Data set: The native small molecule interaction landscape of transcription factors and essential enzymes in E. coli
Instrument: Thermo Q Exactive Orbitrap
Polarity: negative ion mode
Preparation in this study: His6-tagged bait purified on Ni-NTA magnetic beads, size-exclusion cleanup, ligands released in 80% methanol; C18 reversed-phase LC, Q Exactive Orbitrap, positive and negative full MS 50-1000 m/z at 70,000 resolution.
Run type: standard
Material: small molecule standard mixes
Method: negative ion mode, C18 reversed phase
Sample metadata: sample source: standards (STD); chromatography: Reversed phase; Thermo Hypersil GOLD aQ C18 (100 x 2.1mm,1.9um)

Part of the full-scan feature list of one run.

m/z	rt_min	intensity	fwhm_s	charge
247.899	1.92	1.1e4	23	-
268.898	1.94	2.1e4	103	-
311.104	1.94	1.6e4	6	-
308.858	1.94	1.2e4	12	-
228.899	1.94	1.0e4	10	-
462.816	1.96	1.1e4	14	-
187.051	1.98	5.7e4	9	-
390.813	1.98	1.6e4	67	-
384.820	1.98	1.5e4	35	-
398.820	1.98	1.1e4	12	-
159.055	1.98	1.0e4	4	-
492.775	1.99	2.4e4	60	-
267.879	1.99	1.6e4	12	-
183.102	1.99	1.2e4	44	-
494.771	1.99	1.2e4	28	-
360.837	2.01	3.0e4	58	-
475.125	2.01	2.4e4	4	-
480.772	2.01	1.1e4	16	-
249.904	2.01	1.0e4	9	-
168.931	2.01	1.0e4	23	-
288.883	2.01	9.1e3	18	-
346.837	2.03	1.5e4	12	-
161.979	2.03	9.8e3	16	-
254.919	2.05	2.2e4	102	-
480.808	2.05	1.2e4	11	-
194.981	2.05	1.1e4	17	-
301.072	2.05	1.0e4	4	-
604.125	2.07	3.2e4	4	-
504.808	2.07	1.4e4	15	-
233.045	2.07	1.2e4	48	-
246.920	2.07	1.1e4	11	-
254.906	2.07	9.9e3	12	-
236.096	2.09	6.4e4	13	-
428.792	2.09	1.6e4	44	-
392.809	2.09	1.4e4	28	-
247.025	2.09	1.2e4	17	-
179.034	2.09	1.0e4	11	-
254.889	2.09	8.6e3	9	-
176.951	2.10	9.9e3	10	-
532.755	2.12	1.4e4	43	-
